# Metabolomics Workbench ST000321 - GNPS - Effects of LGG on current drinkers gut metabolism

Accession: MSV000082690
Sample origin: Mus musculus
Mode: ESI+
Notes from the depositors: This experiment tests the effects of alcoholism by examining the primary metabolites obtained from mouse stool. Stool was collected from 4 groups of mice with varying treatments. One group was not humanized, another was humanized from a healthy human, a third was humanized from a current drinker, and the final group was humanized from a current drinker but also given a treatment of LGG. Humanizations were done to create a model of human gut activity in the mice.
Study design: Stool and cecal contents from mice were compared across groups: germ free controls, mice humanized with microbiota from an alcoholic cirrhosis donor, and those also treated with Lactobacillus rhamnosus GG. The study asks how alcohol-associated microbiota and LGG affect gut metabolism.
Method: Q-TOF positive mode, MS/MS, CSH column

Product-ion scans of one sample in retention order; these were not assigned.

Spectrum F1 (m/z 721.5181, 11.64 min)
n,m/z (Th),Relative intensity %
1,59.0606,100
2,397.2709,54
3,398.2731,7
4,526.7521,6
5,382.3896,6
6,580.0674,5
7,447.2318,5
8,351.8109,5
9,393.4322,4
10,217.9334,4
11,607.5192,4
12,459.1564,3
13,527.4008,3
14,662.6231,3
15,175.1186,3
16,397.8967,3
17,425.2421,3
18,398.3205,3
19,175.1533,3
20,703.5159,3
21,663.4714,3
22,201.8578,2

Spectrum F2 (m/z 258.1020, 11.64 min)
n,m/z (Th),Relative intensity %
1,106.0635,100
2,258.1010,52
3,107.0656,40
4,240.0867,18
5,158.0722,14
6,93.0595,9
7,73.0606,7
8,57.0527,5
9,240.2076,5
10,158.1015,4
11,150.1073,4
12,186.0660,4
13,222.0787,4
14,159.9831,4
15,125.0689,4
16,108.0810,3
17,96.0553,3
18,73.0891,3
19,91.8696,3
20,43.0620,3
21,196.1458,3

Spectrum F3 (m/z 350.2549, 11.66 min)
n,m/z (Th),Relative intensity %
1,115.0919,100
2,143.0906,54
3,171.1201,40
4,115.1210,21
5,89.0573,19
6,59.0330,15
7,143.1228,14
8,43.0528,13
9,115.0526,12
10,90.9806,12
11,115.1495,11
12,102.8611,10
13,171.1566,7
14,288.3308,6
15,89.0852,6
16,302.3481,6
17,306.1540,5
18,212.8065,5
19,206.2465,5
20,193.1416,5
21,307.7847,5
22,228.0594,4

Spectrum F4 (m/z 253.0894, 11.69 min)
n,m/z (Th),Relative intensity %
1,59.0616,100
2,116.9686,34
3,80.0449,21
4,43.0555,13
5,109.0757,10
6,148.0801,9
7,42.0330,8
8,94.0690,6
9,162.8119,4
10,92.8805,3
11,112.9908,3
12,150.9326,3
13,108.9229,3
14,168.0566,3
15,163.1743,2

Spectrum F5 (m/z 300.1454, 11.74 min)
n,m/z (Th),Relative intensity %
1,300.1445,100
2,106.0647,88
3,121.0108,11
4,107.0638,8
5,93.0619,7
6,80.0507,6
7,134.0502,6
8,59.0327,6
9,106.1134,6
10,80.0675,5
11,282.1384,5
12,108.0794,5
13,80.0954,5
14,107.0873,4
15,228.1064,4
16,210.1765,4
17,258.7205,3
18,106.1377,3
19,208.0565,3
20,186.0557,3
21,123.0095,3
22,195.1575,3

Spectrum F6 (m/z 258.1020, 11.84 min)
n,m/z (Th),Relative intensity %
1,106.0645,100
2,258.1014,67
3,94.0701,41
4,93.0565,36
5,198.9113,33
6,65.0400,19
7,204.8884,14
8,198.9664,9
9,186.0542,8
10,133.0288,7
11,168.0490,7
12,106.1370,6
13,107.9163,6
14,219.1466,6
15,240.0845,6
16,152.8500,5
17,224.0548,5
18,225.2160,5
19,150.1774,5
20,52.0198,5
21,105.0629,5
22,139.1488,5

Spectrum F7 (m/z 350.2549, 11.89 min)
n,m/z (Th),Relative intensity %
1,87.0644,100
2,115.0926,71
3,87.0272,22
4,143.0892,16
5,171.1185,14
6,89.0564,7
7,40.9391,5
8,124.1071,4
9,264.2972,4
10,271.2685,4
11,171.1631,4
12,56.0537,4
13,143.1343,4
14,285.0821,4
15,169.9417,4

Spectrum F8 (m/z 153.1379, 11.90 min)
n,m/z (Th),Relative intensity %
1,96.0704,100
2,56.0496,18
3,82.0675,17
4,69.0419,13
5,137.1088,10
6,137.1399,9
7,109.0701,8
8,138.1453,7
9,96.1297,7
10,79.0445,6
11,102.9367,5
12,81.0456,5

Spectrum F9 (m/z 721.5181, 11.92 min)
n,m/z (Th),Relative intensity %
1,59.0603,100
2,397.2762,31
3,367.1263,7
4,90.9709,6
5,503.5034,5
6,308.8751,4
7,398.2716,4
8,85.1015,3
9,415.7227,3
10,551.3215,3
11,347.2901,3
12,561.7792,3
13,252.0755,2
14,466.8054,2

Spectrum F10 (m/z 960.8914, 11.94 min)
n,m/z (Th),Relative intensity %
1,575.5021,100
2,603.5368,100
3,661.6144,91
4,687.6337,83
5,663.6216,66
6,960.8898,41
7,943.7964,31
8,659.5809,31
9,788.8916,17
10,604.5334,16
11,69.0455,14
12,662.6107,12
13,582.4483,12
14,250.2640,11
15,263.2363,11
16,149.1759,10
17,269.2384,10
18,238.9780,10
19,925.8387,9
20,926.7744,8
21,807.6203,8
22,577.5313,7

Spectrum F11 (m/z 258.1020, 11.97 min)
n,m/z (Th),Relative intensity %
1,106.0649,100
2,258.1014,46
3,93.0556,30
4,240.0810,21
5,133.0099,16
6,240.1100,8
7,94.0274,6
8,186.0617,5
9,206.0413,4
10,97.0676,4
11,95.0853,4
12,123.9929,4
13,46.0004,3
14,87.8838,3
15,55.9543,3
16,133.9290,3
17,97.0342,3
18,227.1001,3

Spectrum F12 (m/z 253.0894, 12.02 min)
n,m/z (Th),Relative intensity %
1,59.0612,100
2,116.9671,16
3,59.0821,14
4,43.0551,10
5,60.0646,9
6,88.9325,8
7,210.1105,7
8,179.1030,6
9,42.0318,5
10,113.0638,4
11,148.0754,4
12,42.0451,4
13,226.8409,3

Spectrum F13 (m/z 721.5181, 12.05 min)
n,m/z (Th),Relative intensity %
1,59.0618,100
2,397.2759,18
3,229.2058,13
4,301.0825,4
5,312.8482,4
6,525.7609,4
7,607.3984,3
8,313.8504,3
9,229.2538,2
10,229.0342,2
11,271.0790,2
12,452.4071,2
13,407.3355,2

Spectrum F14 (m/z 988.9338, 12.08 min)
n,m/z (Th),Relative intensity %
1,59.0608,100
2,691.6498,34
3,575.5124,26
4,60.0766,18
5,557.5195,15
6,603.5482,15
7,689.6510,14
8,715.6419,11
9,396.3712,10
10,971.9623,8
11,970.9708,8
12,854.1679,7
13,42.0348,7
14,60.9120,7
15,724.6838,7
16,620.6561,6
17,109.0993,6
18,689.7260,6
19,69.0494,6
20,399.9084,5
21,529.2487,5
22,279.2834,5

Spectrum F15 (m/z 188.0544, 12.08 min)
n,m/z (Th),Relative intensity %
1,93.0587,100
2,106.0642,38
3,94.0610,16
4,92.0462,11
5,188.0553,9
6,152.0322,6
7,106.1080,4
8,170.0444,4
9,94.0907,2

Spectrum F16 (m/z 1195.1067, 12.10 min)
n,m/z (Th),Relative intensity %
1,1195.0920,100
2,45.0446,36
3,1177.0902,27
4,119.0784,18
5,259.2356,17
6,1176.1050,17
7,95.0893,16
8,298.2758,11
9,119.1052,11
10,347.3414,10
11,1158.0981,10
12,1056.6334,10
13,888.9749,10
14,736.8061,9
15,270.2184,9
16,529.8615,8
17,213.0881,8
18,742.5780,8
19,1071.8683,8
20,1176.0186,7
21,109.0987,7
22,1178.0161,7

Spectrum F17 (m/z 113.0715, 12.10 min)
n,m/z (Th),Relative intensity %
1,69.0459,100
2,43.0171,40
3,45.0321,14
4,71.9689,9
5,73.1038,7
6,84.0703,6

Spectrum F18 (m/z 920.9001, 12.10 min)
n,m/z (Th),Relative intensity %
1,593.5693,100
2,71.0853,62
3,619.5875,46
4,591.5467,41
5,717.6229,38
6,177.1152,37
7,88.0741,34
8,57.0305,30
9,789.5211,28
10,633.5925,27
11,85.0988,27
12,203.1765,21
13,369.3486,20
14,917.8020,17
15,689.5323,16
16,523.6957,15
17,367.2979,15
18,735.2013,13
19,750.5773,13
20,812.4518,13
21,599.3200,11
22,594.0475,11

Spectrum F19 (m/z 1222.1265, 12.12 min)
n,m/z (Th),Relative intensity %
1,223.8282,100
2,223.8680,38
3,107.0819,22
4,223.9664,19
5,332.2317,18
6,298.2466,18
7,326.3105,17
8,646.5058,14
9,45.0474,14
10,578.5847,14
11,909.8200,13
12,611.5455,12
13,1002.7039,12
14,245.0142,12
15,223.9249,12
16,1113.1935,11
17,223.1610,11
18,331.6644,11
19,444.3927,11
20,118.8969,11
21,504.0012,10
22,198.0778,10

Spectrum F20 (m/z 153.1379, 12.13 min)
n,m/z (Th),Relative intensity %
1,56.0493,100
2,43.0198,51
3,96.0642,31
4,109.0692,24
5,124.1085,19
6,96.0847,19
7,82.0504,12
8,76.0104,11
9,56.0828,10
10,108.0454,9
11,91.0406,9

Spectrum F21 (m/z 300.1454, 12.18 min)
n,m/z (Th),Relative intensity %
1,300.1423,100
2,106.0652,69
3,93.0579,47
4,282.1335,23
5,282.8659,8
6,135.1158,7
7,208.0659,7
8,45.0324,6
9,214.0742,5
10,89.0617,5
11,270.1093,5
12,147.0365,4
13,60.0579,3
14,204.1133,3
15,198.1304,3
16,208.1038,3
17,278.1195,3
18,119.0356,3
19,286.2538,3
20,108.0760,3
21,291.1579,3
22,58.0554,3

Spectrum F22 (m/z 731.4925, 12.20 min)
n,m/z (Th),Relative intensity %
1,69.0451,100
2,663.4498,15
3,714.7253,9
4,607.3809,9
5,341.1533,7
6,362.3024,6
7,62.0696,6
8,431.8871,5
9,429.1593,5
10,488.4882,5
11,527.5851,4
12,433.4253,4
13,339.3116,4
14,684.4186,4
15,654.2699,4
16,570.6896,4
17,331.2824,4
18,522.5669,4
19,314.6848,4
20,632.0266,4
21,253.1246,4
22,256.0942,4

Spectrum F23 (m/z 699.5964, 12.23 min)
n,m/z (Th),Relative intensity %
1,105.0013,100
2,429.3000,37
3,123.0096,25
4,73.0301,23
5,83.0864,20
6,77.0079,16
7,127.1498,16
8,358.2806,15
9,85.1046,11
10,71.0840,9
11,123.0306,9
12,123.1118,9
13,357.2784,9
14,254.8189,9
15,99.1221,8
16,211.2438,8
17,125.1359,8
18,265.9360,8
19,111.1263,7
20,97.0974,7
21,83.1058,6
22,107.0147,6

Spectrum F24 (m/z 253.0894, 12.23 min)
n,m/z (Th),Relative intensity %
1,59.0602,100
2,116.9671,32
3,43.0562,20
4,195.0416,12
5,152.9871,7
6,195.9846,6
7,159.0778,5
8,134.9711,5
9,110.9437,4
10,197.1429,4
11,175.0860,4
12,90.9475,3
13,110.9670,3
14,117.0190,2
15,108.9357,2

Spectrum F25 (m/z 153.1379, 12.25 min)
n,m/z (Th),Relative intensity %
1,83.0567,100
2,96.0705,42
3,41.0407,40
4,116.9642,33
5,96.0990,31
6,124.0978,27
7,95.0725,24
8,109.0753,22
9,83.0831,18
10,59.0632,17
11,97.0735,14
12,126.1118,13

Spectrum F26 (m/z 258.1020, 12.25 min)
n,m/z (Th),Relative intensity %
1,106.0642,100
2,258.1023,52
3,93.0595,41
4,216.0819,14
5,242.0709,13
6,105.0717,10
7,93.0891,9
8,135.0241,7
9,125.8990,6
10,106.1372,5
11,137.9833,5
12,207.8840,5
13,249.3104,5
14,240.1161,5
15,133.0257,5
16,241.1701,5
17,130.8971,4
18,147.9410,4

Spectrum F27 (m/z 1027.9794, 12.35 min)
n,m/z (Th),Relative intensity %
1,983.9887,100
2,1027.9742,54
3,695.7018,39
4,739.6889,26
5,984.9903,13
6,259.2377,7
7,751.6876,6
8,369.3517,6
9,149.1322,5
10,681.6835,5
11,659.6251,4
12,123.1172,4
13,147.1215,4
14,696.7017,4
15,287.2742,4
16,363.3480,4
17,415.3775,4
18,219.2092,3
19,137.1270,3
20,871.8484,3
21,145.0987,3
22,277.2807,3

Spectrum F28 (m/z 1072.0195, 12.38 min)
n,m/z (Th),Relative intensity %
1,45.0456,100
2,519.4995,23
3,890.0909,16
4,59.0586,13
5,718.7884,11
6,348.1471,11
7,1054.1278,9
8,743.9172,8
9,60.0775,8
10,799.8392,7
11,497.9349,7
12,673.3461,7
13,235.1773,6
14,618.6380,6
15,857.9639,6
16,393.3290,6
17,703.6412,6
18,929.3290,6
19,554.7885,5
20,458.0218,5
21,337.3431,5
22,111.1174,5

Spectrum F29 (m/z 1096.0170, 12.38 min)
n,m/z (Th),Relative intensity %
1,69.0441,100
2,59.0622,45
3,817.4979,16
4,834.8844,16
5,834.3867,15
6,396.0504,13
7,221.2096,11
8,493.9312,10
9,333.0438,10
10,300.1133,10
11,776.5833,10
12,535.2120,9
13,448.8788,8
14,699.5151,8
15,212.9584,8
16,705.7242,8
17,431.7343,8
18,293.0904,8
19,179.1923,8
20,682.5547,7
21,355.9488,7
22,628.0333,7

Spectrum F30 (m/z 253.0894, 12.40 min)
n,m/z (Th),Relative intensity %
1,59.0628,100
2,116.9676,89
3,108.9246,17
4,81.0676,15
5,117.0008,15
6,127.1085,14
7,92.9299,10
8,107.0827,9
9,43.0193,7
10,81.0933,7
11,206.0516,6
12,124.8380,5
13,44.0205,4
14,108.9539,4
15,61.0361,4
16,55.0301,4

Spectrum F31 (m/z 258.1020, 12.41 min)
n,m/z (Th),Relative intensity %
1,106.0669,100
2,136.0401,21
3,93.0565,21
4,80.0453,12
5,108.0812,11
6,79.9237,10
7,71.0605,9
8,93.0825,8
9,206.0431,5
10,105.0607,5
11,106.1224,5
12,152.8718,4
13,105.1328,4
14,178.0332,4
15,136.0781,3
16,48.0048,3

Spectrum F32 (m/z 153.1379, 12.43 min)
n,m/z (Th),Relative intensity %
1,83.0610,100
2,96.0686,98
3,41.0373,36
4,153.1399,34
5,92.9312,30
6,88.9350,28
7,95.0631,16
8,56.0539,14
9,137.1020,11
10,116.9747,9
11,51.9753,8
12,92.9604,7
13,96.9071,6

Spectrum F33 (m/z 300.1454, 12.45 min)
n,m/z (Th),Relative intensity %
1,300.1450,100
2,106.0634,66
3,80.0435,11
4,93.0574,10
5,59.0634,7
6,168.0472,6
7,252.0860,5
8,208.0505,5
9,236.0963,5
10,264.1093,5
11,258.0956,4
12,196.1856,4
13,106.1165,3
14,106.1366,3
15,167.0764,2
16,163.9856,2
17,191.1338,2
18,111.0149,2
19,201.9323,2
20,107.0687,2
21,57.0661,2
22,253.7577,2

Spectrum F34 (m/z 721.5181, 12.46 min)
n,m/z (Th),Relative intensity %
1,59.0600,100
2,397.2674,12
3,344.8587,6
4,580.5699,4
5,261.0085,3
6,554.3975,3
7,274.8945,3
8,552.7554,3
9,487.7836,3
10,576.2195,2
11,592.8438,2

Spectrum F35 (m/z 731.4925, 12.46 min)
n,m/z (Th),Relative intensity %
1,69.0460,100
2,486.2726,19
3,731.4899,19
4,69.0708,16
5,573.6036,12
6,663.4461,12
7,207.0934,11
8,371.1135,8
9,400.4608,7
10,518.7992,6
11,542.2388,6
12,609.8431,5
13,228.7557,5
14,676.6288,5
15,109.0867,5
16,294.7628,5
17,407.9738,5
18,51.0356,5
19,641.4345,5
20,303.1683,4
21,198.0080,4
22,400.8327,4

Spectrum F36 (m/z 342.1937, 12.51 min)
n,m/z (Th),Relative intensity %
1,300.1446,100
2,106.0624,58
3,284.1447,40
4,90.0890,30
5,158.9973,20
6,43.0509,16
7,299.1343,11
8,300.2380,9
9,209.0119,8
10,302.0671,8
11,311.0001,7
12,60.0663,6
13,263.7633,6
14,145.9767,6
15,77.9251,6

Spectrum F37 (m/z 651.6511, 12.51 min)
n,m/z (Th),Relative intensity %
1,59.0609,100
2,593.6003,14
3,225.1327,12
4,616.2228,8
5,358.4045,6
6,426.2004,5
7,439.4783,4
8,393.9176,4
9,275.7430,4
10,433.2825,4
11,475.9942,4
12,486.9720,4
13,616.3089,4
14,642.8314,4
15,605.3126,4
16,67.0515,4
17,392.7005,4
18,566.3354,4
19,614.5331,4
20,524.3061,4
21,108.0281,3
22,610.8224,3

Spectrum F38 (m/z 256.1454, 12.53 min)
n,m/z (Th),Relative intensity %
1,106.0620,100
2,45.0350,45
3,214.0941,30
4,198.1133,18
5,142.0331,13
6,106.1157,12
7,213.1038,12
8,214.8484,8
9,214.1333,8
10,80.0025,7
11,49.0732,7
12,190.2071,7
13,141.0158,7
14,132.9626,7
15,54.9655,6
16,237.8187,6

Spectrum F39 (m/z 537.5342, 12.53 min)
n,m/z (Th),Relative intensity %
1,282.2775,100
2,299.3018,62
3,327.3340,28
4,310.3209,20
5,301.1325,15
6,117.0897,14
7,83.0880,13
8,281.2860,11
9,309.3184,8
10,282.3478,8
11,443.3891,8
12,390.2683,5
13,459.6841,5
14,198.8170,5
15,206.8996,5
16,488.1842,4
17,395.7890,4
18,281.3417,4
19,405.2748,4
20,364.2878,4
21,196.0728,4
22,291.7395,4

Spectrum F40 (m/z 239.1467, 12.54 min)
n,m/z (Th),Relative intensity %
1,116.9660,100
2,76.0256,71
3,106.0620,52
4,185.0757,29
5,121.0995,17
6,109.1107,15
7,127.0611,12
8,59.0511,12
9,83.8967,10
10,42.9363,9
11,203.7801,9

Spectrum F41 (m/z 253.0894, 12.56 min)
n,m/z (Th),Relative intensity %
1,59.0599,100
2,116.9687,37
3,42.0329,20
4,93.0688,15
5,176.0767,11
6,212.0965,11
7,174.0779,10
8,178.0856,9
9,90.9214,8
10,137.0274,8
11,93.0955,5
12,137.0565,5
13,133.1684,4
14,108.9228,4
15,181.2069,4

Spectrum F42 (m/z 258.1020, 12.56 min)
n,m/z (Th),Relative intensity %
1,106.0669,100
2,240.0786,24
3,93.0549,24
4,166.0207,15
5,202.0814,15
6,156.0384,14
7,216.1013,13
8,202.1091,12
9,222.0698,11
10,133.0093,8
11,153.9175,6
12,112.9790,6
13,107.0877,5
14,202.8141,5
15,179.2156,5
16,89.9422,5
17,58.0665,4
18,248.0246,4
19,106.1434,4
20,81.0664,4

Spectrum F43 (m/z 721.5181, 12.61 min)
n,m/z (Th),Relative intensity %
1,59.0611,100
2,397.2711,28
3,448.7800,6
4,347.3000,6
5,397.3638,3
6,442.1750,3
7,390.8021,3
8,326.8552,3
9,663.4559,3
10,45.9228,2
11,413.8972,2
12,216.9337,2

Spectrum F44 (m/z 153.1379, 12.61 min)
n,m/z (Th),Relative intensity %
1,96.0671,100
2,83.0549,14
3,138.1160,8
4,88.9445,7
5,124.1010,6
6,55.0387,6
7,120.1568,4
8,74.9373,4
9,117.9779,3
10,96.1173,3

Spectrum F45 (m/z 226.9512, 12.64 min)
n,m/z (Th),Relative intensity %
1,90.9761,100
2,106.0609,27
3,100.9773,20
4,93.0664,16
5,150.0339,13
6,106.0833,10
7,91.0430,9
8,49.0506,9
9,135.0573,7
10,157.1842,7

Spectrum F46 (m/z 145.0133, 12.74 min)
n,m/z (Th),Relative intensity %
1,62.9284,100
2,40.9693,59
3,103.9533,18
4,59.9421,16
5,62.9728,12
6,83.9651,7
7,103.9996,6
8,124.0879,5

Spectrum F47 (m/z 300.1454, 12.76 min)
n,m/z (Th),Relative intensity %
1,300.1474,100
2,106.0643,79
3,89.0588,19
4,69.0725,18
5,93.0581,11
6,282.1304,11
7,67.0448,11
8,98.1056,8
9,152.8162,6
10,55.0546,5
11,89.0823,4
12,230.9460,4
13,95.0226,3
14,265.1639,3
15,165.0507,3
16,253.0571,3
17,107.8786,3
18,230.9755,3

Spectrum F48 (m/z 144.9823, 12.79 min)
n,m/z (Th),Relative intensity %
1,62.9289,100
2,42.0311,25
3,101.9079,8
4,138.0712,6
5,68.0619,5
6,138.0339,5
7,50.9258,5

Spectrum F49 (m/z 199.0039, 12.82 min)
n,m/z (Th),Relative intensity %
1,130.9659,100
2,62.9277,14
3,112.1127,10
4,131.0699,5
5,131.0230,4
6,131.1216,3
7,87.9543,2

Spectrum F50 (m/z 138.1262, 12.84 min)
n,m/z (Th),Relative intensity %
1,96.0852,100
2,82.0669,81
3,121.0675,19
4,93.0796,17
5,81.0696,16
6,108.1052,13
7,96.1253,13
8,111.0332,12
9,69.0273,11
10,95.0628,11

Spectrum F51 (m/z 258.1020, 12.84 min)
n,m/z (Th),Relative intensity %
1,106.0650,100
2,186.0515,28
3,150.0322,27
4,76.9277,22
5,220.0607,19
6,137.0030,15
7,55.0525,15
8,222.0855,14
9,194.0428,10
10,168.0457,8
11,150.0717,6
12,106.1255,5
13,218.9088,5
14,93.0601,4
15,96.9821,4
16,207.0898,4
17,120.9484,4
18,185.8111,4
19,97.1123,4
20,142.9292,4
21,211.7780,4
22,207.0570,4

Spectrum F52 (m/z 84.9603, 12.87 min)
n,m/z (Th),Relative intensity %
1,40.9693,100
2,40.6188,17
3,48.7561,14
4,53.1546,12
5,67.4196,10

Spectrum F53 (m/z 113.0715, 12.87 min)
n,m/z (Th),Relative intensity %
1,69.0449,100
2,78.0364,14
3,74.9842,8
4,42.0283,8
5,83.9656,7
6,73.0159,7
7,95.0294,6

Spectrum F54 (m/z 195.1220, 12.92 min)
n,m/z (Th),Relative intensity %
1,116.9658,100
2,119.0803,36
3,45.0337,29
4,150.1011,28
5,122.9765,27
6,135.0399,24
7,96.0695,17
8,119.1109,17
9,108.0569,16
10,107.0555,15
11,140.1718,15
12,114.9543,14
13,112.0710,13
14,170.0776,12
15,117.1375,11
16,117.9668,11
17,117.0148,9
18,177.1457,9
19,58.0886,8

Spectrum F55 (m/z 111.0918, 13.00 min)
n,m/z (Th),Relative intensity %
1,96.0662,100
2,111.0933,74
3,56.0505,52
4,54.0431,46
5,69.0473,34
6,95.0621,28
7,96.1052,14

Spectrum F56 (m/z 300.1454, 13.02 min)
n,m/z (Th),Relative intensity %
1,106.0634,100
2,300.1435,57
3,93.0582,46
4,282.1286,21
5,107.0682,15
6,89.0621,12
7,252.0787,10
8,45.0351,7
9,43.0166,5
10,106.8714,5
11,282.1885,5
12,91.0626,4
13,122.9201,4
14,194.8518,4
15,194.1235,3
16,103.8831,3
17,175.0035,3
18,160.9074,3
19,231.8599,3
20,235.2924,3
21,80.0457,3
22,90.0875,3

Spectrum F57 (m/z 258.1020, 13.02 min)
n,m/z (Th),Relative intensity %
1,106.0636,100
2,186.0537,23
3,168.0501,22
4,240.0840,15
5,258.0986,15
6,106.0919,10
7,93.0610,7
8,247.2927,5
9,106.1378,4
10,138.1050,4
11,240.1691,3
12,176.9313,3
13,78.9835,3

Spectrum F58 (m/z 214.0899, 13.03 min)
n,m/z (Th),Relative intensity %
1,106.0644,100
2,214.0936,75
3,93.0560,75
4,168.0438,45
5,150.0345,39
6,199.1151,19
7,174.0780,12
8,130.9741,11
9,187.1919,10
10,150.0700,9
11,151.0589,7
12,133.0614,6

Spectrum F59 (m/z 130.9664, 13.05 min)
n,m/z (Th),Relative intensity %
1,72.0407,100
2,91.9596,12
3,62.9285,11
4,67.8815,11
5,124.0368,8
6,92.0846,7

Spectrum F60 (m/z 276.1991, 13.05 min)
n,m/z (Th),Relative intensity %
1,87.0633,100
2,171.1168,75
3,115.0929,25
4,122.9382,17
5,59.0290,12
6,236.8540,12
7,219.1945,11
8,105.0925,11
9,87.0949,10
10,258.1022,9
11,241.8528,8
12,171.1570,7
13,40.9594,7
14,242.1164,6

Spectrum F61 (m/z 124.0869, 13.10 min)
n,m/z (Th),Relative intensity %
1,83.0617,100
2,124.0838,77
3,42.0311,41
4,111.0940,23
5,42.0528,17
6,107.0639,17
7,107.0860,11
8,71.8913,11

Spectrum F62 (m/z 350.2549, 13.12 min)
n,m/z (Th),Relative intensity %
1,171.1167,100
2,115.0898,100
3,143.0855,38
4,265.1253,33
5,87.0706,31
6,115.1193,26
7,243.8950,22
8,115.9843,13
9,230.2852,12
10,304.2899,10
11,303.3070,10
12,117.0757,10
13,147.1801,10
14,300.3033,10
15,251.8846,9

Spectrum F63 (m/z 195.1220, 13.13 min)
n,m/z (Th),Relative intensity %
1,45.0336,100
2,116.9664,13
3,119.0777,11
4,153.1121,7
5,189.9379,7
6,81.0651,5
7,45.0701,4
8,187.1308,3
9,57.0693,3
10,157.0905,2
11,183.8980,2
12,123.0730,2
